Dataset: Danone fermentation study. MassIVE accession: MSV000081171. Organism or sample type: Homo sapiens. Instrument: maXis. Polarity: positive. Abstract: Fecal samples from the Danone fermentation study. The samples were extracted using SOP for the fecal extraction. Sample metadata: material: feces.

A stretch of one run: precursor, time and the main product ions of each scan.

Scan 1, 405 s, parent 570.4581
85.0993 : 4 | 89.0581 : 17 | 99.1166 : 2 | 133.0849 : 15 | 134.0898 : 2 | 177.1122 : 8 | 183.2109 : 3 | 221.1377 : 3 | 271.2625 : 3 | 315.2885 : 2 | 371.2281 : 8 | 553.4308 : 49 | 554.4358 : 12 | 555.4376 : 2 | 570.4578 : 100.

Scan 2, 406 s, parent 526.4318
89.0581 : 24 | 113.1317 : 3 | 133.0847 : 25 | 177.1105 : 11 | 183.2109 : 5 | 221.1375 : 4 | 271.2638 : 5 | 283.1757 : 3 | 315.2895 : 5 | 327.2009 : 20 | 328.2056 : 3 | 509.4048 : 91 | 510.4088 : 26 | 511.4097 : 5 | 526.4315 : 100.

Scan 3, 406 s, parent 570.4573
85.0988 : 2 | 89.0582 : 28 | 99.1151 : 3 | 113.1315 : 2 | 127.1485 : 2 | 133.0849 : 23 | 134.0896 : 2 | 177.1123 : 9 | 183.2095 : 2 | 221.1382 : 2 | 239.1491 : 1 | 265.1619 : 2 | 271.2610 : 3 | 283.1754 : 2 | 315.2891 : 2 | 371.2267 : 10 | 553.4311 : 49 | 554.4355 : 14 | 555.4385 : 3 | 570.4590 : 100.

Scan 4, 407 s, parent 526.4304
85.0993 : 4 | 89.0583 : 20 | 99.1154 : 3 | 133.0844 : 26 | 177.1125 : 12 | 183.2091 : 5 | 221.1371 : 4 | 271.2621 : 5 | 315.2875 : 6 | 327.2009 : 20 | 328.2039 : 3 | 465.3759 : 3 | 509.4046 : 95 | 510.4078 : 26 | 511.4111 : 6 | 526.4313 : 100.

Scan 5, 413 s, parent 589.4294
85.0981 : 1 | 89.0839 : 1 | 99.0801 : 1 | 109.1001 : 1 | 133.0992 : 1 | 139.0556 : 1 | 146.0718 : 1 | 177.0894 : 1 | 233.0764 : 1 | 233.1568 : 1 | 236.0695 : 1 | 239.1850 : 1 | 277.1441 : 1 | 283.1935 : 1 | 297.2416 : 1 | 305.1356 : 1 | 318.2124 : 1 | 347.1158 : 1 | 370.1367 : 1 | 377.1926 : 1 | 379.2589 : 1 | 402.2251 : 1 | 409.3264 : 1 | 450.2301 : 1 | 471.2230 : 1 | 523.4340 : 1 | 529.3431 : 1 | 572.4831 : 1 | 586.3677 : 1 | 586.4044 : 1 | 586.4770 : 1 | 587.2766 : 2 | 587.3484 : 2 | 587.3892 : 3 | 587.4161 : 2 | 589.4273 : 100.

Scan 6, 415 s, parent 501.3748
133.1052 : 1 | 175.1302 : 1 | 222.0760 : 1 | 498.3610 : 3 | 499.2707 : 1 | 499.3745 : 33 | 501.3760 : 100.

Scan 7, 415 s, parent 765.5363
85.1012 : 1 | 133.0790 : 1 | 160.1229 : 1 | 171.0359 : 1 | 180.0190 : 1 | 201.1295 : 1 | 256.1916 : 1 | 259.1153 : 1 | 273.1270 : 1 | 285.2448 : 1 | 293.1839 : 1 | 333.2153 : 1 | 337.0693 : 1 | 337.1021 : 9 | 338.1114 : 2 | 364.3026 : 1 | 365.1363 : 2 | 369.3008 : 1 | 410.0843 : 1 | 426.3369 : 1 | 449.2489 : 7 | 450.2570 : 2 | 467.2664 : 1 | 484.3884 : 1 | 525.2466 : 1 | 589.4678 : 1 | 686.3291 : 1 | 745.5580 : 1 | 751.1737 : 1 | 761.5797 : 3 | 762.4213 : 1 | 762.5087 : 2 | 762.5765 : 2 | 763.4723 : 3 | 763.5660 : 2 | 765.5354 : 100.

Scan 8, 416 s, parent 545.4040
113.1307 : 1 | 125.0528 : 1 | 133.0889 : 1 | 145.0949 : 1 | 151.0349 : 1 | 163.0753 : 1 | 178.1613 : 1 | 251.1989 : 1 | 261.1048 : 1 | 280.1233 : 1 | 293.1564 : 1 | 294.8256 : 1 | 297.1444 : 1 | 317.2077 : 1 | 318.2057 : 1 | 337.1056 : 2 | 355.2165 : 1 | 367.3345 : 1 | 373.2285 : 1 | 378.3291 : 1 | 388.4081 : 1 | 395.1590 : 1 | 399.0463 : 1 | 412.7873 : 1 | 413.2639 : 1 | 448.3061 : 1 | 455.2924 : 1 | 497.1717 : 1 | 499.3772 : 1 | 516.3474 : 1 | 525.3750 : 1 | 527.4320 : 1 | 535.3208 : 1 | 542.4576 : 1 | 543.3838 : 1 | 545.4026 : 100.

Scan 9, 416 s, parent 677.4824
83.0472 : 1 | 97.0586 : 1 | 99.0832 : 1 | 133.0836 : 1 | 135.0826 : 2 | 179.1443 : 1 | 317.2700 : 1 | 337.1062 : 17 | 338.1085 : 2 | 365.0794 : 2 | 365.1364 : 30 | 366.1405 : 7 | 407.3589 : 2 | 419.3391 : 1 | 575.3401 : 1 | 617.4247 : 1 | 619.4001 : 4 | 674.4506 : 1 | 674.5304 : 2 | 675.3636 : 1 | 677.4817 : 100.

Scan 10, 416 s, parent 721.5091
89.0583 : 1 | 127.0708 : 1 | 133.0846 : 1 | 149.0575 : 1 | 157.0943 : 1 | 174.1347 : 1 | 183.1172 : 1 | 190.0708 : 1 | 190.1642 : 1 | 207.1361 : 1 | 245.1086 : 1 | 256.1844 : 1 | 281.1861 : 1 | 293.2088 : 1 | 302.9964 : 1 | 337.1055 : 2 | 355.2764 : 1 | 407.3316 : 1 | 454.3413 : 1 | 455.1731 : 1 | 455.2406 : 1 | 485.3504 : 1 | 491.3250 : 1 | 502.3372 : 1 | 503.3065 : 1 | 544.4244 : 1 | 555.3071 : 1 | 686.4662 : 1 | 693.2827 : 1 | 705.4287 : 1 | 718.5618 : 2 | 718.9316 : 1 | 719.4403 : 1 | 719.5378 : 1 | 719.8892 : 1 | 721.5069 : 100.

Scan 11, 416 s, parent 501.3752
97.1009 : 1 | 115.0715 : 1 | 118.0169 : 1 | 118.0717 : 1 | 133.0834 : 1 | 145.0968 : 1 | 149.0553 : 1 | 171.0792 : 1 | 173.0745 : 1 | 176.1163 : 1 | 188.0941 : 1 | 188.9260 : 1 | 191.1433 : 1 | 207.1376 : 1 | 208.1878 : 1 | 211.1291 : 1 | 219.1163 : 1 | 230.0535 : 1 | 230.7414 : 1 | 269.1270 : 1 | 284.2012 : 1 | 294.0602 : 1 | 298.2586 : 1 | 308.2379 : 1 | 353.2368 : 1 | 359.0318 : 1 | 383.2637 : 1 | 395.2322 : 1 | 404.2413 : 1 | 482.1738 : 1 | 493.3380 : 2 | 493.8215 : 1 | 498.3661 : 2 | 499.2348 : 1 | 499.3754 : 20 | 501.3758 : 100.

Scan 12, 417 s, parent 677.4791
337.1028 : 13 | 338.1065 : 2 | 365.1344 : 30 | 366.1407 : 3 | 619.4078 : 1 | 673.5172 : 1 | 674.4601 : 1 | 674.5058 : 1 | 675.4719 : 2 | 677.4807 : 100.

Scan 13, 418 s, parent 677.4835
337.1047 : 14 | 338.1031 : 2 | 339.1022 : 1 | 365.1360 : 36 | 366.1398 : 4 | 457.1230 : 1 | 674.5342 : 2 | 677.4806 : 100.

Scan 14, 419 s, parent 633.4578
119.0834 : 1 | 135.1099 : 1 | 178.1112 : 1 | 188.1034 : 1 | 221.1128 : 1 | 227.1051 : 1 | 242.2881 : 1 | 274.1401 : 1 | 299.2599 : 1 | 325.1981 : 1 | 329.2054 : 1 | 337.1012 : 1 | 338.1084 : 1 | 341.2826 : 1 | 353.2225 : 1 | 392.2912 : 1 | 405.1226 : 1 | 442.2582 : 1 | 447.3659 : 1 | 481.8550 : 1 | 483.3025 : 1 | 500.2516 : 1 | 502.4960 : 1 | 537.3436 : 1 | 610.3287 : 1 | 615.6362 : 1 | 621.8004 : 1 | 629.5377 : 1 | 630.2260 : 1 | 630.3978 : 1 | 630.5114 : 1 | 631.2412 : 1 | 631.3331 : 1 | 631.4305 : 3 | 631.4874 : 1 | 633.4547 : 100.

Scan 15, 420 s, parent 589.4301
89.0555 : 1 | 120.0873 : 1 | 126.0819 : 1 | 244.2158 : 1 | 300.2431 : 1 | 310.2776 : 1 | 310.3116 : 1 | 343.1956 : 1 | 365.1354 : 1 | 409.3501 : 1 | 410.3521 : 1 | 411.3620 : 1 | 412.3627 : 1 | 439.1956 : 1 | 441.9659 : 1 | 457.9077 : 1 | 495.0761 : 1 | 524.6602 : 1 | 527.4541 : 1 | 542.3642 : 1 | 568.3578 : 1 | 569.4457 : 1 | 586.3941 : 1 | 586.4373 : 1 | 587.4114 : 1 | 587.4376 : 1 | 589.4286 : 100.

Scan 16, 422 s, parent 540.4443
85.0994 : 6 | 87.0430 : 8 | 89.0573 : 21 | 99.1135 : 9 | 101.0930 : 5 | 117.0894 : 15 | 133.0841 : 21 | 161.0643 : 5 | 169.1197 : 5 | 173.1139 : 12 | 175.1355 : 7 | 177.1117 : 9 | 186.1226 : 24 | 196.7672 : 6 | 211.0999 : 6 | 233.1751 : 8 | 236.0496 : 6 | 254.9740 : 6 | 282.2819 : 8 | 283.1702 : 5 | 285.2829 : 6 | 286.2806 : 5 | 327.2006 : 22 | 329.3083 : 13 | 331.1910 : 5 | 368.3219 : 5 | 414.7425 : 6 | 426.8710 : 5 | 481.3691 : 5 | 497.2401 : 8 | 519.3748 : 8 | 523.4190 : 74 | 524.4250 : 19 | 525.4698 : 6 | 538.8480 : 8 | 540.4473 : 100.

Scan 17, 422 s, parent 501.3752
155.0068 : 1 | 173.0212 : 1 | 261.1061 : 1 | 482.3799 : 1 | 498.3388 : 1 | 498.3676 : 1 | 499.3756 : 23 | 501.3758 : 100.

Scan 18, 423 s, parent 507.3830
83.0473 : 100 | 84.0494 : 6 | 121.1001 : 5 | 123.1169 : 3 | 135.1164 : 4 | 142.0274 : 4 | 201.1337 : 3 | 215.1428 : 6 | 407.3335 : 16 | 416.3266 : 3 | 504.3849 : 4 | 505.3460 : 14 | 507.3783 : 20.

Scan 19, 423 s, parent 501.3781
142.0857 : 2 | 154.0672 : 1 | 155.0085 : 2 | 155.1766 : 1 | 178.1658 : 1 | 184.0696 : 1 | 273.7026 : 1 | 315.1744 : 1 | 341.2822 : 1 | 392.3329 : 1 | 416.3100 : 2 | 466.3577 : 1 | 481.3873 : 1 | 482.3857 : 3 | 483.4002 : 1 | 485.3520 : 1 | 498.3633 : 4 | 498.4335 : 1 | 499.2711 : 1 | 499.3315 : 3 | 499.3743 : 23 | 501.3761 : 100.

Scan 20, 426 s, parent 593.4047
95.0851 : 3 | 129.0350 : 3 | 135.1134 : 4 | 151.1468 : 3 | 159.1147 : 4 | 171.1153 : 3 | 178.7988 : 5 | 191.0717 : 4 | 229.1611 : 4 | 233.0575 : 3 | 234.0702 : 4 | 259.1174 : 4 | 261.1920 : 3 | 271.1518 : 4 | 277.1364 : 3 | 281.1631 : 3 | 285.2471 : 3 | 382.2222 : 3 | 394.3755 : 3 | 397.3378 : 3 | 398.3494 : 3 | 404.1883 : 4 | 411.3622 : 5 | 412.3672 : 6 | 419.2163 : 4 | 465.1905 : 4 | 535.2592 : 3 | 575.4828 : 3 | 589.4202 : 4 | 590.0930 : 3 | 590.2880 : 3 | 590.3438 : 6 | 590.4326 : 72 | 591.3141 : 18 | 591.4346 : 20 | 593.4022 : 100.

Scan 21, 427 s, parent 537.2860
89.0581 : 5 | 95.9804 : 2 | 133.0867 : 4 | 184.9243 : 2 | 197.2206 : 2 | 235.1024 : 2 | 405.2199 : 2 | 407.2202 : 4 | 409.3631 : 2 | 419.2122 : 2 | 421.2330 : 5 | 422.1983 : 2 | 422.2480 : 10 | 435.2511 : 5 | 436.2498 : 4 | 437.2730 : 7 | 438.2720 : 3 | 449.2370 : 5 | 450.2697 : 3 | 464.2557 : 2 | 479.2334 : 4 | 493.2172 : 3 | 494.2747 : 4 | 507.2372 : 3 | 509.2886 : 12 | 510.2492 : 4 | 510.2924 : 6 | 511.2980 : 3 | 521.2501 : 2 | 522.2734 : 3 | 523.4089 : 4 | 534.4150 : 2 | 535.3214 : 2 | 535.3541 : 4 | 535.4321 : 2 | 537.2861 : 100.

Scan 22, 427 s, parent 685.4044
95.0834 : 2 | 146.0985 : 3 | 149.0938 : 2 | 171.0461 : 2 | 219.1068 : 2 | 247.2085 : 3 | 265.1448 : 2 | 268.1587 : 2 | 295.2522 : 2 | 307.2556 : 2 | 323.1632 : 3 | 337.1123 : 2 | 337.2036 : 2 | 341.8624 : 2 | 353.0189 : 2 | 353.2613 : 4 | 365.1383 : 5 | 375.2834 : 2 | 376.8911 : 2 | 395.2433 : 2 | 537.3498 : 17 | 538.3590 : 2 | 556.3801 : 2 | 589.4200 : 3 | 590.4373 : 2 | 591.4088 : 2 | 605.5537 : 2 | 621.4084 : 3 | 666.5376 : 2 | 670.4657 : 2 | 681.4531 : 7 | 682.4514 : 18 | 682.9227 : 2 | 683.3944 : 2 | 683.4507 : 8 | 685.4064 : 100.

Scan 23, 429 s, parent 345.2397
95.0800 : 4 | 105.0343 : 32 | 113.0916 : 3 | 127.0715 : 6 | 139.1089 : 3 | 149.0630 : 4 | 160.9747 : 3 | 163.0736 : 100 | 164.0794 : 7 | 165.0808 : 3 | 241.1938 : 3 | 268.0887 : 3 | 270.2895 : 3 | 283.2554 : 6 | 285.0627 : 3 | 291.2687 : 4 | 303.2542 : 4 | 343.2438 : 3 | 345.2408 : 61.

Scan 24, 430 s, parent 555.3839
103.0547 : 4 | 131.0473 : 100 | 132.0518 : 8 | 407.3241 : 7 | 553.3631 : 12 | 555.3807 : 11.

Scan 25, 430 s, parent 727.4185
87.0418 : 5 | 95.0858 : 5 | 99.0815 : 6 | 110.0311 : 5 | 127.1123 : 5 | 131.0481 : 5 | 157.1220 : 5 | 189.1651 : 5 | 206.0817 : 6 | 224.1344 : 5 | 268.2986 : 5 | 272.0493 : 5 | 275.1710 : 6 | 289.1544 : 5 | 291.1889 : 8 | 326.2181 : 5 | 335.6839 : 5 | 365.1442 : 5 | 376.3365 : 5 | 420.3367 : 7 | 452.6759 : 6 | 499.3580 : 6 | 503.3393 : 5 | 519.3455 : 14 | 557.3955 : 6 | 608.3901 : 8 | 667.3969 : 17 | 668.3969 : 14 | 669.4171 : 6 | 723.0629 : 5 | 723.4617 : 13 | 724.4239 : 5 | 724.4861 : 9 | 725.3962 : 5 | 725.4819 : 33 | 727.4233 : 100.

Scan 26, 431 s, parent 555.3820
85.0264 : 4 | 87.0432 : 4 | 103.0531 : 7 | 117.0925 : 5 | 119.0837 : 3 | 120.9655 : 4 | 131.0246 : 6 | 131.0488 : 100 | 132.0533 : 12 | 149.0471 : 3 | 150.0509 : 4 | 159.1181 : 4 | 160.1232 : 4 | 170.1114 : 3 | 172.1337 : 4 | 178.0941 : 4 | 179.1225 : 5 | 199.1266 : 4 | 210.9918 : 5 | 211.1653 : 5 | 226.9923 : 3 | 239.1785 : 3 | 247.2033 : 3 | 309.0909 : 4 | 338.1826 : 4 | 407.3213 : 6 | 505.4305 : 3 | 518.4357 : 4 | 537.3818 : 7 | 552.3101 : 5 | 552.3892 : 9 | 553.2833 : 4 | 553.3632 : 13 | 553.4110 : 5 | 553.8667 : 21 | 555.3851 : 16.

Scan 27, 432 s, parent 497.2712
98.1009 : 1 | 133.1021 : 1 | 155.0110 : 1 | 162.0876 : 1 | 167.1070 : 1 | 173.0155 : 1 | 177.1264 : 1 | 177.1630 : 1 | 217.1490 : 1 | 221.1956 : 1 | 245.1499 : 1 | 269.1406 : 1 | 278.0988 : 1 | 283.1714 : 1 | 287.0610 : 1 | 311.0733 : 1 | 329.0908 : 1 | 342.2543 : 1 | 355.2935 : 1 | 385.1472 : 4 | 386.1456 : 1 | 387.1554 : 1 | 423.3632 : 1 | 441.2113 : 10 | 442.2133 : 3 | 477.3287 : 1 | 479.3457 : 1 | 479.3990 : 1 | 481.3570 : 1 | 483.3699 : 1 | 494.5650 : 9 | 495.2567 : 11 | 495.3473 : 3 | 495.3984 : 1 | 495.5698 : 4 | 497.2721 : 100.

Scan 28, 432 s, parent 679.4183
121.0999 : 2 | 169.1012 : 3 | 173.1283 : 2 | 197.1298 : 3 | 199.1563 : 2 | 201.1634 : 2 | 203.1833 : 2 | 227.1262 : 3 | 283.2037 : 3 | 297.2166 : 2 | 337.1042 : 30 | 338.1097 : 5 | 351.2548 : 2 | 357.2732 : 2 | 365.1353 : 65 | 366.0993 : 2 | 366.1354 : 17 | 383.2434 : 2 | 419.3320 : 5 | 420.3312 : 3 | 437.3399 : 3 | 459.3187 : 2 | 519.3474 : 5 | 520.3587 : 2 | 521.3595 : 3 | 559.3817 : 6 | 560.3730 : 2 | 619.3979 : 18 | 620.4039 : 7 | 676.4515 : 2 | 677.4125 : 3 | 677.4841 : 20 | 679.4172 : 100.

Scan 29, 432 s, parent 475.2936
89.0223 : 24 | 139.0023 : 12 | 139.1066 : 8 | 145.0861 : 12 | 153.1276 : 10 | 159.1138 : 7 | 165.0924 : 13 | 175.1410 : 7 | 185.0081 : 12 | 187.1461 : 7 | 203.0185 : 7 | 213.0061 : 7 | 215.1809 : 7 | 251.0454 : 74 | 252.0504 : 25 | 299.1504 : 8 | 307.1046 : 49 | 308.1071 : 8 | 315.1457 : 10 | 315.1773 : 7 | 317.1576 : 31 | 363.1719 : 58 | 364.1758 : 34 | 371.9172 : 8 | 373.2222 : 28 | 399.1871 : 8 | 419.1821 : 12 | 419.2325 : 100 | 420.2326 : 24 | 438.3746 : 8 | 439.3369 : 9 | 441.3409 : 10 | 459.3502 : 13 | 472.3257 : 21 | 473.3215 : 24 | 475.2974 : 53.

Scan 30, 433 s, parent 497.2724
85.1008 : 2 | 89.0578 : 4 | 123.0414 : 2 | 126.0977 : 2 | 149.8144 : 2 | 165.0611 : 2 | 177.0847 : 2 | 177.1159 : 2 | 207.0384 : 2 | 233.0737 : 2 | 270.2314 : 2 | 283.1692 : 4 | 315.1790 : 2 | 323.3123 : 2 | 329.0814 : 3 | 345.2613 : 2 | 365.1902 : 18 | 366.1969 : 2 | 379.1094 : 2 | 385.1470 : 4 | 393.1915 : 6 | 395.2483 : 2 | 415.7860 : 2 | 439.1964 : 2 | 441.1593 : 3 | 441.2115 : 16 | 442.2110 : 4 | 443.2110 : 2 | 465.3066 : 2 | 479.3945 : 2 | 494.4031 : 5 | 494.5690 : 17 | 495.2563 : 42 | 495.3458 : 10 | 495.5677 : 16 | 497.2734 : 100.

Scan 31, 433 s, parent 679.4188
131.0494 : 2 | 171.1158 : 2 | 189.1628 : 3 | 211.1457 : 2 | 225.1555 : 2 | 307.2490 : 2 | 326.9543 : 2 | 337.1020 : 25 | 338.1068 : 10 | 339.1200 : 2 | 365.1364 : 54 | 366.0781 : 2 | 366.1406 : 19 | 367.2616 : 2 | 419.3244 : 2 | 438.3365 : 2 | 439.3509 : 2 | 519.3376 : 5 | 520.3389 : 5 | 538.3820 : 2 | 559.3784 : 5 | 619.3962 : 24 | 620.4029 : 5 | 676.3918 : 2 | 677.2339 : 4 | 677.4786 : 8 | 679.4184 : 100.

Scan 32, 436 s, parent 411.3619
81.0684 : 10 | 109.1000 : 21 | 119.0852 : 20 | 121.0594 : 10 | 121.0999 : 20 | 123.1155 : 13 | 133.0991 : 23 | 147.1164 : 14 | 149.0582 : 13 | 149.0996 : 9 | 159.0799 : 8 | 159.1163 : 13 | 161.1320 : 28 | 165.1638 : 10 | 173.1285 : 9 | 177.1614 : 15 | 189.1624 : 22 | 191.1154 : 10 | 191.1784 : 15 | 193.1548 : 9 | 203.1775 : 18 | 217.1949 : 15 | 231.2053 : 12 | 243.2113 : 11 | 245.2269 : 10 | 271.2360 : 14 | 271.2595 : 9 | 297.2604 : 9 | 315.2707 : 12 | 329.2725 : 10 | 392.2770 : 9 | 393.3513 : 24 | 394.3619 : 13 | 395.3672 : 13 | 409.3526 : 19 | 411.3623 : 100.

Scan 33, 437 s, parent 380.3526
86.0949 : 16 | 113.0567 : 22 | 116.9706 : 20 | 123.1081 : 13 | 131.0826 : 13 | 146.0412 : 11 | 163.1149 : 17 | 172.1132 : 13 | 175.0283 : 12 | 189.1264 : 14 | 190.8990 : 14 | 198.0528 : 15 | 201.0244 : 14 | 209.0768 : 11 | 213.1652 : 31 | 224.1554 : 17 | 239.2364 : 17 | 252.0558 : 11 | 263.1728 : 13 | 264.2678 : 100 | 265.2465 : 11 | 279.2307 : 12 | 285.2372 : 13 | 290.8495 : 13 | 300.1677 : 18 | 318.3298 : 18 | 322.0052 : 31 | 334.0956 : 14 | 336.3434 : 20 | 358.1527 : 17 | 360.2965 : 17 | 361.2996 : 13 | 361.8192 : 12 | 362.0103 : 17 | 363.3084 : 13 | 378.1714 : 16.

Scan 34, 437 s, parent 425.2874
149.1300 : 1 | 155.0077 : 1 | 161.1288 : 1 | 165.0915 : 1 | 169.0992 : 1 | 192.1103 : 1 | 299.1802 : 1 | 405.3667 : 1 | 411.3543 : 1 | 423.2739 : 1 | 423.3129 : 1 | 425.2879 : 100.

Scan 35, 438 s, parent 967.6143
87.0409 : 13 | 169.0515 : 7 | 231.1290 : 5 | 235.2029 : 5 | 247.1451 : 6 | 261.1580 : 8 | 325.1788 : 6 | 444.2631 : 6 | 462.4504 : 6 | 479.2607 : 6 | 487.2820 : 6 | 495.5833 : 5 | 496.3536 : 5 | 511.3365 : 6 | 540.7887 : 6 | 545.2623 : 6 | 547.3448 : 5 | 609.3461 : 8 | 615.4301 : 5 | 664.3478 : 5 | 696.3398 : 5 | 769.4310 : 5 | 805.7238 : 5 | 919.1082 : 6 | 921.6074 : 20 | 922.6237 : 8 | 923.6364 : 8 | 936.4731 : 5 | 963.3951 : 6 | 963.6746 : 7 | 964.2130 : 5 | 964.6261 : 5 | 964.6873 : 7 | 965.5898 : 10 | 965.6644 : 13 | 967.6185 : 100.

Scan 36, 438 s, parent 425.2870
95.0828 : 1 | 109.1029 : 1 | 110.0952 : 1 | 121.1010 : 1 | 127.1099 : 1 | 133.0912 : 1 | 139.1110 : 1 | 141.0160 : 1 | 145.0994 : 1 | 180.9883 : 2 | 181.1346 : 1 | 203.1865 : 1 | 217.1165 : 1 | 269.2229 : 1 | 277.2238 : 1 | 350.3575 : 1 | 409.3444 : 1 | 425.2873 : 100.

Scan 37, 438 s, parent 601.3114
122.1021 : 1 | 177.0283 : 1 | 179.0684 : 5 | 213.0274 : 1 | 215.0434 : 1 | 241.0203 : 1 | 259.0339 : 6 | 260.0437 : 1 | 287.0980 : 1 | 315.0974 : 12 | 316.0993 : 3 | 337.1054 : 1 | 365.1370 : 1 | 369.1015 : 1 | 415.1126 : 1 | 427.1793 : 1 | 443.1794 : 2 | 445.1864 : 1 | 471.1748 : 6 | 472.1797 : 1 | 473.1935 : 1 | 489.1778 : 1 | 499.2482 : 4 | 500.2462 : 1 | 501.2595 : 3 | 502.2589 : 1 | 527.2388 : 7 | 528.2401 : 1 | 545.2510 : 8 | 546.2557 : 2 | 581.3308 : 1 | 598.3929 : 1 | 598.4468 : 1 | 599.4161 : 1 | 599.4532 : 1 | 601.3115 : 100.

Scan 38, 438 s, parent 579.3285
101.0221 : 5 | 134.9834 : 9 | 145.0038 : 12 | 152.9935 : 15 | 162.9780 : 15 | 170.9808 : 7 | 180.9887 : 63 | 188.9944 : 18 | 191.0114 : 8 | 199.0005 : 9 | 207.0039 : 16 | 216.9886 : 19 | 217.9936 : 4 | 219.0026 : 22 | 234.9994 : 67 | 236.0043 : 5 | 237.0530 : 11 | 244.9837 : 22 | 245.9864 : 4 | 262.9939 : 100 | 263.9980 : 16 | 264.9997 : 4 | 291.0607 : 5 | 293.1147 : 12 | 319.0586 : 16 | 337.0649 : 6 | 349.1774 : 4 | 375.1181 : 9 | 393.1266 : 10 | 449.1928 : 45 | 450.1922 : 11 | 505.2549 : 36 | 506.2637 : 9 | 523.2661 : 22 | 524.2657 : 6 | 579.3299 : 72.

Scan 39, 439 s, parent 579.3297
134.9834 : 5 | 145.0040 : 14 | 152.9940 : 14 | 162.9779 : 12 | 170.9839 : 6 | 172.9984 : 4 | 180.9888 : 54 | 188.9938 : 19 | 191.0090 : 6 | 198.9991 : 9 | 207.0048 : 11 | 216.9894 : 25 | 219.0052 : 10 | 234.9993 : 54 | 236.0032 : 4 | 237.0508 : 10 | 244.9832 : 23 | 262.9944 : 100 | 263.9972 : 9 | 291.0638 : 3 | 293.1134 : 9 | 319.0568 : 13 | 349.1758 : 6 | 375.1206 : 10 | 393.1303 : 9 | 449.1925 : 44 | 450.1948 : 11 | 505.2565 : 34 | 506.2588 : 9 | 523.2658 : 17 | 524.2679 : 4 | 579.3286 : 62.

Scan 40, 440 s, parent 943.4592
179.0678 : 5 | 259.0353 : 4 | 315.0983 : 11 | 481.2787 : 6 | 527.2396 : 3 | 545.2521 : 3 | 601.3108 : 100 | 602.3160 : 30 | 603.3145 : 6.
